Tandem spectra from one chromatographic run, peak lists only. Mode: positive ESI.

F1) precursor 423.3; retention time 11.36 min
129.7 3;
137.1 3;
142.9 3;
177.0 3;
216.9 3;
273.1 3;
294.4 3;
307.6 3;
338.1 4;
355.3 3;
376.1 3;
389.4 3;
400.0 3;
403.3 4;
413.2 3;
420.8 3;
421.2 6;
423.1 3;
423.2 9;
423.3 4;
423.3 100;
423.6 3

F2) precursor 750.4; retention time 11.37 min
135.0 3;
164.0 4;
209.1 4;
291.2 3;
521.3 3;
577.5 3;
589.5 4;
631.4 3;
653.3 6;
655.3 4;
693.4 8;
694.3 3;
695.4 3;
709.4 100;
710.4 63;
711.4 59;
712.4 12;
713.4 7;
727.4 3;
747.5 3;
748.5 5;
750.4 4

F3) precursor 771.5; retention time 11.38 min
65.0 10;
154.1 13;
159.0 26;
195.0 34;
227.0 63;
332.2 10;
362.9 28;
414.4 10;
430.9 25;
431.9 10;
441.3 10;
498.9 41;
566.9 23;
604.5 11;
634.9 12;
635.9 16;
635.9 10;
702.9 11;
707.4 11;
768.5 11;
769.5 28;
771.5 100

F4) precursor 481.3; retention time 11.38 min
99.0 4;
127.1 5;
186.0 6;
239.8 6;
257.4 5;
258.9 6;
308.7 7;
310.5 5;
311.7 5;
391.2 5;
404.2 5;
411.0 6;
436.3 5;
441.3 19;
441.3 6;
442.3 5;
456.4 4;
467.4 6;
478.8 7;
479.4 5;
481.3 100;
481.3 6

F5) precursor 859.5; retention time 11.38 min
159.0 10;
176.0 12;
199.0 9;
227.0 26;
267.0 10;
270.0 14;
289.3 9;
315.1 9;
375.2 10;
416.7 9;
423.3 18;
441.3 12;
442.3 12;
455.3 9;
566.9 10;
652.6 9;
676.9 9;
727.5 9;
788.5 9;
791.5 19;
857.6 14;
859.5 100

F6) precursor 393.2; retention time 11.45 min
131.8 4;
151.6 3;
159.0 3;
187.0 3;
216.9 3;
217.2 4;
227.0 3;
258.0 4;
259.1 3;
259.8 4;
260.2 5;
267.1 4;
288.3 3;
322.2 4;
325.1 4;
338.7 4;
341.8 3;
351.0 3;
391.2 3;
391.2 4;
393.0 7;
393.2 100

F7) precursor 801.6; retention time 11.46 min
159.0 8;
194.3 9;
199.0 8;
207.1 7;
226.9 16;
227.2 13;
266.0 9;
331.2 8;
392.9 8;
461.0 8;
477.2 8;
498.9 9;
554.5 8;
732.5 14;
734.5 11;
736.5 9;
797.5 10;
799.5 10;
799.6 12;
799.7 10;
801.6 100;
801.6 10

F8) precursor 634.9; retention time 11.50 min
102.5 13;
113.5 15;
128.4 14;
159.0 54;
160.0 16;
165.0 14;
226.9 74;
255.2 16;
259.1 13;
294.9 13;
346.4 13;
360.2 17;
362.9 100;
363.9 13;
369.9 15;
384.8 14;
430.9 76;
431.2 16;
498.9 26;
569.3 32;
594.5 14;
617.4 16

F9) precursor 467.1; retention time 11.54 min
67.8 6;
122.1 5;
150.0 5;
201.1 4;
217.1 5;
226.9 9;
261.8 4;
266.0 11;
279.1 5;
293.2 7;
300.4 5;
389.2 5;
397.2 4;
453.3 5;
463.8 7;
464.2 5;
464.3 9;
464.8 5;
465.2 6;
467.1 100;
467.3 8;
467.4 7

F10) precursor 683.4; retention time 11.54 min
121.0 5;
164.0 9;
165.0 5;
227.0 5;
232.1 4;
264.4 6;
270.0 4;
324.9 4;
342.0 5;
359.0 5;
362.9 9;
396.2 5;
480.0 5;
521.5 9;
613.3 6;
614.4 5;
667.4 5;
679.5 5;
681.4 6;
681.6 5;
683.3 5;
683.4 100

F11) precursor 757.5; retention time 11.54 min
123.0 9;
159.0 16;
184.1 24;
195.1 9;
227.0 13;
415.2 10;
420.9 9;
441.2 13;
479.2 9;
495.4 10;
556.9 9;
566.9 10;
621.3 9;
647.5 12;
712.4 20;
713.4 13;
715.4 9;
754.5 16;
755.2 9;
755.4 24;
757.5 23;
757.5 100

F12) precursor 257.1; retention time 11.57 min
73.1 8;
120.5 6;
133.0 5;
147.0 8;
158.1 5;
172.1 5;
175.1 7;
177.1 6;
183.2 6;
186.0 6;
188.1 6;
190.6 8;
203.1 8;
211.1 5;
212.1 6;
218.0 5;
239.2 11;
241.2 5;
248.6 6;
256.9 5;
257.0 6;
257.1 100

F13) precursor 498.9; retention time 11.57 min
86.0 8;
103.4 8;
113.5 10;
135.0 8;
159.0 23;
166.9 9;
184.9 8;
224.3 9;
227.0 100;
276.6 9;
309.1 9;
362.9 24;
363.9 13;
377.1 10;
391.3 8;
455.3 13;
458.3 9;
463.8 8;
497.2 14;
497.3 19;
499.3 11;
499.3 10

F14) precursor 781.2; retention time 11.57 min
50.0 10;
121.0 11;
121.6 10;
122.1 27;
168.0 11;
195.0 11;
226.9 11;
266.0 12;
283.0 10;
294.1 11;
341.0 10;
346.2 10;
357.1 14;
432.1 10;
447.1 10;
663.4 10;
670.6 10;
711.5 10;
778.2 11;
779.6 11;
781.2 100;
781.5 13

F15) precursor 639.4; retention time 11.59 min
121.1 7;
127.1 7;
132.0 7;
157.1 7;
213.1 9;
235.2 7;
243.1 8;
266.0 7;
275.1 12;
283.3 9;
298.0 8;
301.0 7;
371.2 7;
448.6 7;
514.0 7;
560.0 8;
569.3 8;
570.3 8;
571.3 8;
606.4 7;
637.4 11;
639.4 100

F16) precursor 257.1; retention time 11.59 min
68.5 8;
75.8 7;
90.6 9;
99.2 6;
106.1 8;
121.0 7;
146.1 10;
166.2 7;
169.2 10;
175.1 10;
199.0 9;
200.1 6;
212.1 8;
215.3 6;
217.9 8;
231.1 7;
241.8 8;
251.0 8;
255.1 8;
255.2 7;
257.1 100;
257.2 6

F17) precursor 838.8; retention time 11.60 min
159.0 28;
186.0 8;
227.0 100;
248.0 10;
266.0 17;
270.0 9;
294.9 16;
342.7 8;
362.9 16;
430.9 18;
445.4 8;
474.9 10;
490.3 8;
521.5 8;
537.9 9;
566.9 22;
698.4 8;
702.9 12;
703.9 9;
741.9 8;
771.5 13;
772.5 10

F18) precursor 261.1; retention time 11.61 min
71.2 1;
102.2 2;
105.5 1;
112.6 2;
114.0 1;
120.8 2;
121.2 1;
140.0 1;
142.2 1;
149.0 1;
175.1 4;
178.2 1;
182.2 2;
187.6 1;
188.1 2;
193.2 1;
221.3 2;
222.9 1;
259.1 2;
259.2 2;
260.7 1;
261.1 100

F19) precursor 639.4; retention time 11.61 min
130.0 7;
146.2 8;
261.1 6;
305.8 6;
311.3 12;
362.9 8;
386.0 6;
431.9 6;
437.0 6;
446.0 7;
504.4 7;
553.3 7;
556.3 7;
569.3 23;
570.3 6;
571.1 6;
636.6 6;
636.9 7;
637.2 7;
637.4 8;
639.3 8;
639.4 100

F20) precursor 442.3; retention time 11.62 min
111.9 12;
122.1 14;
133.0 11;
135.0 12;
141.1 14;
165.7 21;
266.0 12;
272.1 15;
275.1 29;
276.1 16;
308.1 14;
312.2 13;
370.1 11;
375.9 14;
399.2 11;
401.0 12;
405.0 12;
423.4 11;
438.8 14;
439.2 16;
442.3 100

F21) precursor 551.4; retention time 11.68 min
159.0 5;
159.1 5;
226.9 5;
242.9 6;
296.3 5;
384.2 6;
481.3 8;
487.3 5;
503.2 10;
505.1 5;
511.3 6;
511.4 5;
513.9 6;
519.5 6;
521.3 5;
549.3 7;
549.3 8;
549.9 6;
551.2 6;
551.4 100;
551.5 6;
551.6 25

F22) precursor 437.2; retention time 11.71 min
134.4 4;
150.0 5;
159.0 4;
165.0 5;
171.5 4;
177.1 4;
179.0 4;
235.1 4;
257.0 4;
277.1 4;
329.3 4;
351.3 4;
355.2 4;
387.2 4;
399.3 4;
406.2 4;
435.2 5;
435.2 6;
435.4 4;
436.9 4;
437.2 7;
437.2 100

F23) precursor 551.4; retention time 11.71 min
123.1 8;
134.0 10;
190.9 10;
264.4 9;
287.2 8;
303.1 12;
354.9 9;
469.2 10;
481.3 38;
482.3 12;
484.3 9;
503.3 9;
505.4 9;
518.8 9;
548.4 12;
548.5 9;
549.1 19;
549.4 13;
551.1 12;
551.3 15;
551.4 100;
551.6 39

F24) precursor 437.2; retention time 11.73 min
50.2 4;
114.1 5;
141.0 5;
184.9 7;
189.0 7;
190.9 5;
206.7 6;
237.0 5;
251.0 4;
271.1 5;
301.0 4;
305.0 5;
320.8 5;
335.0 5;
368.1 4;
372.8 4;
393.2 5;
406.3 4;
434.8 5;
435.2 5;
437.2 100;
437.4 6

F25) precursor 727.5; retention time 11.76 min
121.5 6;
177.1 9;
182.1 7;
189.1 7;
226.9 18;
299.2 7;
309.6 7;
459.9 7;
562.4 7;
589.5 21;
589.6 7;
590.5 7;
683.4 7;
685.4 31;
686.4 13;
723.4 6;
723.5 7;
724.5 7;
725.6 7;
725.7 8;
725.9 7;
727.5 100

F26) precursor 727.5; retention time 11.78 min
90.9 4;
226.9 7;
266.0 5;
413.2 6;
430.9 6;
525.9 4;
540.9 4;
544.0 5;
589.4 4;
589.5 6;
657.4 7;
660.5 5;
683.4 4;
685.4 12;
686.4 8;
687.4 7;
725.5 5;
725.7 5;
725.8 5;
725.8 5;
727.5 100;
727.6 4

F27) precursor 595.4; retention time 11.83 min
121.0 5;
155.1 6;
216.1 5;
218.9 5;
222.1 6;
227.0 6;
238.1 6;
269.4 5;
282.3 5;
332.2 7;
333.9 6;
396.7 5;
420.3 5;
525.3 12;
526.3 8;
526.3 12;
550.6 6;
552.6 5;
586.3 5;
592.9 5;
595.4 100;
595.5 6

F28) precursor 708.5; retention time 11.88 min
227.0 29;
383.2 12;
401.9 20;
426.9 11;
430.9 13;
439.2 31;
440.2 21;
495.3 81;
496.3 31;
547.5 19;
548.5 12;
551.3 21;
552.3 27;
553.3 13;
569.4 11;
607.4 16;
608.4 11;
663.5 100;
664.5 37;
687.1 12;
706.5 11;
708.5 57

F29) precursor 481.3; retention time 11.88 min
112.1 8;
146.3 11;
163.9 10;
177.1 8;
194.6 8;
242.9 8;
247.2 8;
283.2 8;
339.3 8;
346.9 8;
411.7 9;
419.4 8;
423.6 9;
433.3 8;
437.5 8;
441.3 36;
446.3 8;
446.9 8;
479.2 8;
481.0 9;
481.3 100;
481.4 10

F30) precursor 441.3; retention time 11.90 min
137.9 8;
201.8 7;
212.8 8;
225.2 8;
254.2 7;
262.0 7;
264.9 7;
267.0 8;
294.3 7;
299.2 7;
321.4 7;
328.8 7;
340.7 8;
352.2 7;
372.2 7;
403.0 8;
403.9 8;
424.1 7;
438.2 17;
439.2 13;
439.5 8;
441.3 100

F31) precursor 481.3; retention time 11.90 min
170.8 6;
177.1 7;
227.0 8;
232.1 6;
232.7 6;
263.2 7;
273.1 6;
289.8 7;
335.1 6;
337.2 6;
339.5 6;
352.1 6;
441.3 30;
441.4 6;
442.3 6;
445.8 8;
447.7 6;
479.2 7;
479.3 6;
479.5 7;
481.3 100;
481.4 8

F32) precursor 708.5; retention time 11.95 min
172.4 2;
383.1 4;
439.2 27;
440.2 9;
474.2 2;
495.3 100;
496.3 35;
497.3 5;
551.3 38;
552.3 24;
553.3 5;
564.5 2;
607.4 30;
608.4 5;
663.5 58;
664.5 32;
665.5 8;
666.5 2;
706.5 2;
708.5 66

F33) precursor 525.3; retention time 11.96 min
51.6 6;
108.1 8;
177.0 8;
198.0 9;
226.9 8;
247.1 7;
261.1 8;
292.2 6;
324.0 8;
455.1 7;
455.3 9;
461.2 10;
468.4 7;
481.3 7;
512.4 7;
517.8 6;
522.6 13;
522.8 7;
523.3 6;
523.4 7;
523.6 8;
525.3 100

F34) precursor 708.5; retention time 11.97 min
362.9 2;
383.1 5;
384.1 2;
439.2 17;
440.2 7;
441.2 2;
495.3 70;
496.3 24;
497.3 2;
551.3 48;
551.4 2;
552.3 15;
553.3 4;
564.5 2;
607.4 16;
608.4 6;
663.5 88;
664.5 50;
665.5 9;
708.4 2;
708.5 100

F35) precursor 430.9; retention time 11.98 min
91.0 7;
100.6 8;
118.7 9;
159.0 25;
160.0 5;
162.0 5;
165.1 9;
174.7 5;
212.1 6;
221.1 7;
226.9 100;
228.3 7;
243.1 6;
289.1 8;
311.3 6;
362.9 6;
428.2 6;
429.3 7;
429.3 22;
431.1 6;
431.2 7;
431.3 7

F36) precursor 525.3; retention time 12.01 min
50.4 7;
121.0 13;
183.2 8;
228.0 9;
236.6 8;
257.0 9;
271.0 11;
328.2 12;
426.2 10;
455.3 8;
455.3 18;
456.3 8;
482.3 10;
506.3 8;
522.6 8;
522.6 9;
523.2 14;
523.3 17;
523.6 15;
525.3 100;
525.4 7;
525.6 8

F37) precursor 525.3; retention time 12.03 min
56.6 8;
189.1 6;
241.1 6;
255.9 5;
271.0 8;
279.5 7;
291.6 7;
296.3 5;
323.0 6;
341.2 7;
363.2 5;
377.2 6;
388.9 8;
415.0 5;
437.2 5;
455.3 9;
458.9 5;
488.2 6;
522.6 28;
523.4 6;
523.6 7;
525.3 100

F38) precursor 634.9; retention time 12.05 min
46.3 20;
46.6 22;
76.5 19;
109.1 19;
120.5 20;
130.7 18;
131.1 21;
159.0 72;
165.1 17;
227.0 58;
342.1 20;
360.1 18;
362.9 100;
363.9 17;
365.1 17;
430.9 47;
435.2 22;
498.9 37;
568.9 19;
569.3 26;
611.4 18;
632.4 20

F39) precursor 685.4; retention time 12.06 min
547.5 1;
664.5 1;
683.4 2;
685.4 100

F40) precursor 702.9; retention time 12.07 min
159.0 28;
203.1 8;
226.9 55;
228.0 9;
229.0 8;
261.2 8;
362.9 18;
363.9 8;
430.9 38;
439.2 16;
495.3 86;
498.9 16;
551.3 48;
563.5 10;
564.5 10;
566.9 18;
607.4 20;
634.9 8;
663.5 100;
685.4 9;
686.4 10;
700.4 9

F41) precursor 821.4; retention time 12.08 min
159.1 7;
160.1 8;
162.1 11;
164.1 7;
198.0 9;
339.1 8;
343.9 6;
386.2 7;
433.2 7;
488.3 7;
494.3 8;
577.5 12;
632.8 7;
685.4 100;
685.9 7;
686.4 50;
687.4 18;
763.5 8;
817.6 15;
818.6 27;
821.5 12;
821.6 14

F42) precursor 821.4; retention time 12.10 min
48.3 6;
158.0 7;
163.1 6;
164.1 12;
227.0 10;
239.2 7;
244.0 6;
266.0 7;
362.9 6;
577.5 8;
578.5 6;
685.4 100;
686.4 39;
687.4 14;
817.5 8;
817.6 8;
818.0 6;
818.6 15;
819.1 6;
819.6 12;
821.4 8;
821.6 10

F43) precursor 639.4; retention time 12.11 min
45.8 4;
51.4 5;
130.1 4;
141.1 5;
183.8 5;
200.1 5;
245.1 5;
247.0 5;
283.3 4;
287.2 4;
310.3 5;
311.3 5;
362.9 5;
367.1 5;
430.9 5;
471.0 5;
553.3 4;
569.3 6;
574.3 5;
639.4 100;
639.5 5;
639.6 5

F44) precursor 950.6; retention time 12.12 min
141.5 9;
149.5 11;
227.0 12;
266.0 16;
271.0 19;
285.2 15;
285.2 11;
286.2 74;
287.1 12;
287.1 30;
287.2 16;
288.2 100;
288.3 22;
289.1 12;
289.2 31;
501.3 10;
748.5 13;
814.9 12;
879.7 10;
880.7 10;
947.6 14;
948.6 11

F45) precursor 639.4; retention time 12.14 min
99.9 6;
134.0 6;
162.0 8;
187.5 7;
228.0 8;
362.9 7;
383.0 6;
401.9 10;
430.9 7;
437.0 9;
464.9 8;
569.3 11;
570.3 7;
571.3 7;
580.8 8;
594.7 7;
597.4 7;
637.5 9;
637.5 7;
639.3 6;
639.4 100;
639.5 11

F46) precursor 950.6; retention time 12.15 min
57.8 7;
108.1 6;
226.9 10;
285.1 6;
286.1 8;
286.2 50;
287.1 6;
287.1 20;
287.2 21;
288.2 100;
288.3 6;
288.3 7;
289.2 21;
291.2 7;
362.9 8;
600.9 6;
685.4 8;
701.4 6;
877.7 7;
880.7 7;
947.6 12;
948.6 7

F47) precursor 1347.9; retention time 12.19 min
361.7 5;
362.9 10;
363.9 4;
464.9 5;
465.2 5;
482.5 5;
498.9 5;
566.9 4;
614.3 4;
666.7 5;
674.2 4;
685.4 100;
686.4 52;
687.4 11;
687.9 5;
741.9 4;
763.9 5;
771.8 4;
808.9 7;
1004.6 6;
1017.5 4;
1347.9 6

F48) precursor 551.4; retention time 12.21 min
158.3 8;
159.0 8;
173.0 9;
180.1 9;
189.0 6;
196.0 7;
215.0 8;
215.1 7;
310.8 8;
380.8 8;
428.5 7;
445.0 7;
462.4 7;
465.2 7;
480.2 7;
481.3 9;
482.3 14;
485.3 7;
549.2 8;
549.3 10;
551.4 100;
551.6 23

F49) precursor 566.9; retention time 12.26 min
116.6 17;
141.0 18;
159.0 69;
159.1 24;
160.0 16;
169.0 18;
227.0 100;
227.2 16;
287.1 15;
294.9 39;
333.1 19;
361.8 16;
362.9 78;
409.3 16;
425.2 16;
430.9 78;
431.0 19;
499.3 18;
503.2 16;
535.1 15;
564.6 27;
565.3 45

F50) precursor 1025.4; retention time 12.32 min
103.7 10;
159.0 24;
184.9 8;
222.3 12;
227.0 100;
266.0 11;
299.0 8;
352.9 9;
359.1 8;
361.1 9;
361.2 9;
362.3 10;
362.9 61;
365.1 18;
365.2 11;
365.9 8;
366.1 8;
366.2 9;
466.2 9;
582.7 8;
663.4 11;
1022.4 9

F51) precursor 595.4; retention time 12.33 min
128.1 8;
158.4 9;
189.0 7;
226.9 12;
227.1 8;
275.5 8;
310.1 7;
455.2 7;
459.0 8;
465.0 8;
477.2 10;
480.6 8;
499.6 8;
510.3 7;
525.3 21;
526.3 8;
541.9 9;
548.3 8;
559.3 9;
592.4 7;
593.4 13;
595.4 100

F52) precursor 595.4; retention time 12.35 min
89.5 5;
159.0 5;
213.3 5;
257.0 4;
326.5 6;
362.9 4;
375.2 5;
378.2 5;
469.2 4;
485.8 5;
525.3 12;
526.3 9;
551.6 5;
556.8 6;
562.3 4;
563.3 7;
587.9 7;
592.3 5;
593.5 4;
593.6 9;
595.4 100;
595.5 6

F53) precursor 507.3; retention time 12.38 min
101.5 9;
172.1 10;
183.1 10;
218.1 10;
256.3 12;
271.1 8;
284.3 11;
303.1 11;
305.0 11;
324.9 10;
410.1 10;
415.6 10;
416.7 10;
437.2 10;
437.2 17;
439.2 9;
439.2 8;
441.3 9;
449.3 11;
505.3 10;
505.5 9;
507.3 100

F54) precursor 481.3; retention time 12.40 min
122.1 5;
146.2 4;
188.1 4;
232.1 4;
296.9 3;
333.2 5;
352.9 4;
360.0 4;
388.7 3;
399.2 4;
416.0 4;
439.0 4;
441.3 4;
442.3 6;
465.3 4;
478.3 4;
479.3 4;
479.4 7;
479.4 4;
479.6 4;
481.1 4;
481.3 100

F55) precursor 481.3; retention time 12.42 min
127.1 5;
214.9 4;
226.9 5;
244.1 5;
245.1 5;
304.3 6;
311.2 5;
362.9 4;
395.2 5;
413.0 5;
441.3 15;
442.3 5;
471.8 5;
478.3 6;
478.3 5;
478.4 4;
479.2 4;
479.3 5;
481.2 4;
481.3 100;
481.4 5;
481.5 5

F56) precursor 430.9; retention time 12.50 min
108.6 4;
128.1 5;
159.0 36;
159.5 4;
177.1 7;
191.2 5;
196.2 5;
209.0 4;
227.0 100;
228.0 7;
229.0 5;
245.1 4;
261.2 4;
415.3 4;
417.3 4;
428.3 5;
429.2 5;
429.3 16;
431.2 4;
431.2 4;
431.3 7

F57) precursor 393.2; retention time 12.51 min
61.6 5;
159.0 5;
171.0 5;
202.3 5;
215.1 5;
234.4 5;
266.0 6;
298.1 7;
305.2 6;
321.1 5;
358.0 5;
390.2 3;
391.2 6;
393.0 6;
393.1 6;
393.2 100;
393.4 4

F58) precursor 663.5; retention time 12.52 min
176.2 5;
227.0 7;
257.0 5;
307.1 6;
362.9 7;
383.1 15;
387.3 5;
430.9 5;
439.2 57;
440.2 22;
441.2 6;
495.3 100;
496.3 34;
521.5 6;
551.3 8;
552.3 11;
552.7 5;
553.4 5;
607.4 25;
608.4 14;
626.9 6;
663.5 72

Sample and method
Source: Pseudomonas
MS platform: maXis
Preparation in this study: Bacterial cultures extracted with ethyl acetate or methanol; LC-MS on a maXis qTOF.
Study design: Pseudomonas isolates from human cystic fibrosis lungs were cultured and extracted with ethyl acetate or methanol for metabolomics. Controls are solvent or medium blanks. The design compares extraction solvents across isolates.
Extract: methanol
Data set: Pseudomonas Isolates HumanLung CF
MassIVE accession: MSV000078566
